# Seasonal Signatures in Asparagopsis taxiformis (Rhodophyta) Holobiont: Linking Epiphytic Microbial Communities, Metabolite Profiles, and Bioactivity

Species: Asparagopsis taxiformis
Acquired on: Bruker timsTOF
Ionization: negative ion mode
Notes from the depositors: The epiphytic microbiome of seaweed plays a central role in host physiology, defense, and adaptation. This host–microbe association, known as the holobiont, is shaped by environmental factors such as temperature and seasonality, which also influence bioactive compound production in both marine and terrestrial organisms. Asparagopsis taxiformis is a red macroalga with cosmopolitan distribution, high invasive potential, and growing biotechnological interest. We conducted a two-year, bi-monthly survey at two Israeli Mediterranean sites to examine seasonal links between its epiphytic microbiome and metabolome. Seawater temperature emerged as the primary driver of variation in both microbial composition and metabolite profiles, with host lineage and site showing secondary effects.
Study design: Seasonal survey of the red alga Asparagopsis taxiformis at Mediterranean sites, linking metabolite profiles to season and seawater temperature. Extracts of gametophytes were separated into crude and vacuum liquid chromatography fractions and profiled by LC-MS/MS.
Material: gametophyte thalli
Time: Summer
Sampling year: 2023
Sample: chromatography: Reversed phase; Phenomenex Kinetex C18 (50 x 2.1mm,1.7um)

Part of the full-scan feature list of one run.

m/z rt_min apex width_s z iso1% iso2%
840.343 6.73 1.6e3 7 - - -
826.331 6.73 1.5e3 10 - - -
784.432 6.73 1.2e3 6 - - -
776.445 6.75 4.7e3 6 - - -
291.200 6.75 4.3e3 12 - - -
778.442 6.75 4.2e3 6 - - -
840.425 6.75 3.1e3 7 - - -
774.445 6.75 3.0e3 6 - - -
838.427 6.75 2.9e3 7 - - -
780.442 6.75 2.6e3 7 - - -
836.428 6.75 2.4e3 5 - - -
424.668 6.75 2.3e3 5 - - -
786.430 6.75 2.0e3 7 - - -
788.427 6.75 2.0e3 8 - - -
842.423 6.75 1.9e3 5 - - -
720.439 6.75 1.4e3 10 - - -
902.342 6.77 2.7e3 7 - - -
904.340 6.77 2.5e3 5 - - -
204.914 6.77 2.2e3 130 - - -
790.426 6.77 1.7e3 6 - - -
900.348 6.77 1.4e3 8 - - -
440.860 6.77 1.3e3 9 - - -
328.880 6.77 1.1e3 12 - - -
528.581 6.79 5.2e3 17 - - -
526.583 6.79 3.6e3 15 - - -
530.578 6.79 3.1e3 19 - - -
312.915 6.79 2.1e3 117 - - -
244.906 6.79 1.5e3 9 - - -
206.950 6.81 4.8e3 130 - - -
334.897 6.81 4.4e3 74 - - -
562.583 6.81 3.5e3 6 - - -
664.509 6.81 2.4e3 5 - - -
584.583 6.81 2.0e3 8 - - -
310.878 6.81 1.4e3 11 - - -
480.675 6.83 5.6e3 8 - - -
122.968 6.83 5.5e3 139 - - -
378.729 6.83 4.7e3 8 - - -
376.731 6.83 4.7e3 8 - - -
211.134 6.83 4.3e3 6 - - -
501.726 6.83 3.6e3 5 - - -
